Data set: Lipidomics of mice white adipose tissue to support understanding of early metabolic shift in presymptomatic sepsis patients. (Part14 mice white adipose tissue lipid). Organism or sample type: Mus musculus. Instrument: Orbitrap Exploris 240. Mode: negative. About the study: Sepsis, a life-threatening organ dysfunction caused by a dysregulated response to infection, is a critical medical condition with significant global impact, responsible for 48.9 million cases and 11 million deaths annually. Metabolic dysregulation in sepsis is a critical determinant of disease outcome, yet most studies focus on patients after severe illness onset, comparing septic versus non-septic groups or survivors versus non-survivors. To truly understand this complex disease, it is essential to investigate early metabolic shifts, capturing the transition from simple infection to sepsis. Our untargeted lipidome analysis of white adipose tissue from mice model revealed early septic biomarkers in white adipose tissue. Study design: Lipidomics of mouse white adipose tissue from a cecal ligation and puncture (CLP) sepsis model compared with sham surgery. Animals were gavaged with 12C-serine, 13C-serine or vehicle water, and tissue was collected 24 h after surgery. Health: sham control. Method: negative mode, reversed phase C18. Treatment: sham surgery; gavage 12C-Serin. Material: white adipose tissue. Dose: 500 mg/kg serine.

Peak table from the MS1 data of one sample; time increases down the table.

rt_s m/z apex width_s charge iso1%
848 1138.108 1.7e5 3 1 106
848 1372.175 1.3e5 13 - -
849 1162.167 2.0e5 7 - -
849 263.889 1.6e5 11 - -
849 217.865 1.5e5 12 - -
849 1421.178 1.3e5 6 1 109
849 297.869 1.1e5 12 - -
849 493.242 9.6e4 12 - -
849 1428.119 8.8e4 11 - -
849 207.837 3.7e5 11 - -
849 219.845 3.5e5 12 - -
849 205.840 3.5e5 11 - -
849 261.892 2.9e5 11 - -
849 521.083 2.4e5 8 - -
849 215.868 2.3e5 11 - -
849 1319.260 2.2e5 3 1 101
849 229.921 2.2e5 11 - -
849 995.079 1.7e5 3 1 94
849 239.949 1.7e5 12 - -
849 1241.234 1.6e5 3 1 107
849 502.138 1.6e5 11 1 39
849 209.834 1.5e5 7 - -
849 221.889 1.2e5 10 - -
849 1364.212 1.2e5 4 - -
849 1362.212 1.2e5 3 - -
849 231.917 1.1e5 12 - -
849 492.109 1.0e5 11 - -
849 494.106 1.0e5 8 - -
849 299.866 1.0e5 11 - -
849 1286.195 1.0e5 4 1 81
849 1313.203 9.9e4 9 - -
849 1259.174 9.3e4 3 1 84
850 1243.240 2.8e5 7 1 81
851 1146.092 1.7e5 6 - -
851 1143.207 1.1e5 13 - -
851 1463.196 2.5e5 6 1 89
851 1426.189 2.0e5 5 - -
851 1147.093 1.9e5 4 1 65
851 1144.209 1.5e5 8 1 67
851 1145.094 1.4e5 8 - -
851 1409.205 1.4e5 5 - -
851 522.083 9.0e4 8 - -
851 1437.160 9.0e4 5 - -
852 1347.323 5.6e5 4 - -
852 1265.228 4.0e5 10 1 76
852 1190.234 3.5e5 4 1 99
852 1100.195 2.9e5 9 1 59
852 1056.246 2.6e5 4 - -
852 789.144 2.5e5 4 - -
852 1293.225 2.4e5 7 - -
852 1099.272 2.4e5 4 1 107
852 203.074 2.4e5 4 - -
852 1438.160 2.2e5 6 1 102
852 201.071 2.0e5 3 - -
852 1334.303 1.7e5 4 1 129
852 791.143 1.6e5 3 - -
852 953.234 1.6e5 4 - -
852 227.493 1.4e5 4 - -
852 729.178 1.2e5 5 - -
852 1367.219 1.1e5 3 - -
852 1435.212 1.0e5 7 - -
852 294.885 9.7e4 8 - -
852 1474.122 9.6e4 7 - -
852 1071.168 9.2e4 4 - -
853 203.087 8.0e5 4 - -
853 1348.324 7.9e5 3 1 97
853 678.604 7.2e5 4 1 49
853 240.059 6.6e5 4 - -
853 241.056 5.0e5 4 - -
853 1354.191 4.3e5 13 - -
853 1025.252 3.8e5 4 1 94
853 1101.271 2.8e5 4 1 65
853 1322.536 2.8e5 3 - -
853 514.893 2.1e5 10 - -
853 461.116 2.1e5 8 - -
853 668.575 1.7e5 4 - -
853 1441.164 1.6e5 7 1 122
853 952.233 1.5e5 3 - -
853 1376.249 1.3e5 3 - -
853 227.496 1.3e5 5 - -
853 1490.231 1.2e5 3 - -
853 1471.228 1.2e5 4 1 121
853 1355.297 1.1e5 5 - -
853 1040.216 1.1e5 4 - -
853 951.232 1.1e5 6 - -
853 1449.205 9.3e4 5 - -
853 1130.264 2.4e5 4 1 56
853 1269.230 1.9e5 9 - -
853 445.084 1.5e5 7 - -
853 1434.318 1.5e5 4 1 134
853 1297.222 1.4e5 6 - -
853 492.899 1.1e5 6 - -
853 352.853 9.9e4 44 - -
854 927.678 3.5e5 5 1 68
854 1460.197 2.6e5 9 1 102
854 1129.263 1.6e5 5 - -
854 995.664 1.2e5 6 - -
854 849.662 9.1e4 4 - -
855 1295.226 2.6e5 8 - -
855 1425.180 2.4e5 9 - -
855 684.546 1.6e5 3 - -
855 512.166 1.1e5 12 - -
855 229.874 9.6e4 11 - -
856 1160.166 6.3e5 5 1 59
856 766.401 6.1e5 4 1 42
856 756.372 6.0e5 3 1 36
856 685.543 5.7e5 4 1 47
856 1307.185 5.2e5 10 1 119
856 1252.214 3.1e5 7 1 52
856 1364.210 2.9e5 5 1 69
856 757.505 2.6e5 3 1 49
856 239.949 2.3e5 5 - -
856 776.429 2.3e5 3 - -
856 760.367 2.2e5 3 - -
856 1429.113 1.7e5 8 1 91
856 1372.175 1.5e5 22 - -
856 1313.194 1.3e5 7 - -
856 1287.189 1.1e5 3 - -
856 493.242 1.1e5 12 - -
856 1446.230 1.1e5 6 1 72
856 1428.114 1.1e5 8 - -
856 256.955 1.0e5 14 - -
856 1444.244 9.4e4 3 1 77
857 1355.190 4.0e5 14 1 80
857 893.155 2.3e5 7 1 82
857 420.841 1.4e5 31 - -
857 1416.150 1.3e5 3 - -
857 299.002 1.2e5 29 - -
857 872.683 1.2e5 3 1 52
857 492.109 1.1e5 11 - -
857 504.135 1.1e5 11 - -
857 210.950 1.0e5 26 - -
857 271.921 1.0e5 11 - -
857 1163.160 9.6e4 4 - -
857 1283.206 1.4e5 5 1 88
857 1326.195 1.1e5 5 1 129
857 1145.205 1.1e5 3 - -
857 488.829 9.4e4 176 - -
857 239.903 9.2e4 44 - -
858 1276.212 7.1e5 4 1 108
858 1257.286 6.2e5 3 1 105
858 1288.248 2.1e5 3 - -
858 1286.239 2.0e5 3 - -
858 1290.256 1.0e5 4 1 107
858 743.604 9.7e4 3 - -
858 1185.325 9.5e4 3 - -
858 1258.152 6.2e5 4 1 81
858 1256.152 3.0e5 4 1 106
860 1308.276 1.6e5 4 1 104
860 1284.114 1.4e5 3 - -
860 1307.275 1.1e5 5 - -
860 1283.111 9.0e4 3 - -
860 1347.158 1.2e5 14 - -
860 1286.113 8.8e4 3 - -
862 205.840 2.8e5 11 - -
862 207.837 2.8e5 11 - -
862 219.845 2.7e5 12 - -
862 229.921 1.6e5 11 - -
862 297.869 1.2e5 6 - -
862 1343.160 1.1e5 14 - -
862 209.834 9.2e4 11 - -
862 682.591 6.9e5 4 1 67
862 709.610 5.3e5 4 1 49
862 760.607 2.4e5 4 1 50
862 215.868 1.8e5 12 - -
862 771.478 1.8e5 4 1 55
862 781.508 1.6e5 4 1 59
862 219.892 1.2e5 7 - -
862 221.889 1.0e5 6 - -
862 705.598 9.7e4 3 1 43
862 494.106 9.3e4 11 - -
863 261.892 2.5e5 12 - -
863 221.842 1.8e5 11 - -
863 263.889 1.7e5 11 - -
863 1371.167 1.5e5 35 - -
863 217.866 1.2e5 11 - -
863 313.968 8.9e4 10 - -
864 666.604 6.6e5 5 1 45
864 656.575 2.4e5 4 1 49
864 1421.175 2.2e5 10 1 133
864 1444.077 1.6e5 6 1 76
864 502.138 1.5e5 11 1 27
864 303.939 1.2e5 7 - -
864 1373.172 1.1e5 16 - -
864 231.917 1.0e5 11 - -
864 1442.077 9.4e4 6 1 109
864 1348.158 8.9e4 12 - -
864 1345.160 1.9e5 16 1 86
865 1301.245 1.4e5 5 1 127
866 1189.247 6.0e5 3 1 69
866 1098.202 5.4e5 3 1 87
866 1097.201 4.0e5 5 - -
866 1458.205 2.1e5 23 1 122
866 1225.227 2.0e5 4 1 56
866 1266.232 1.3e5 7 1 91
866 1223.227 1.1e5 5 - -
866 1221.131 4.5e5 10 - -
866 1187.251 4.3e5 4 1 104
866 1311.186 4.0e5 9 - -
866 378.918 3.6e5 236 - -
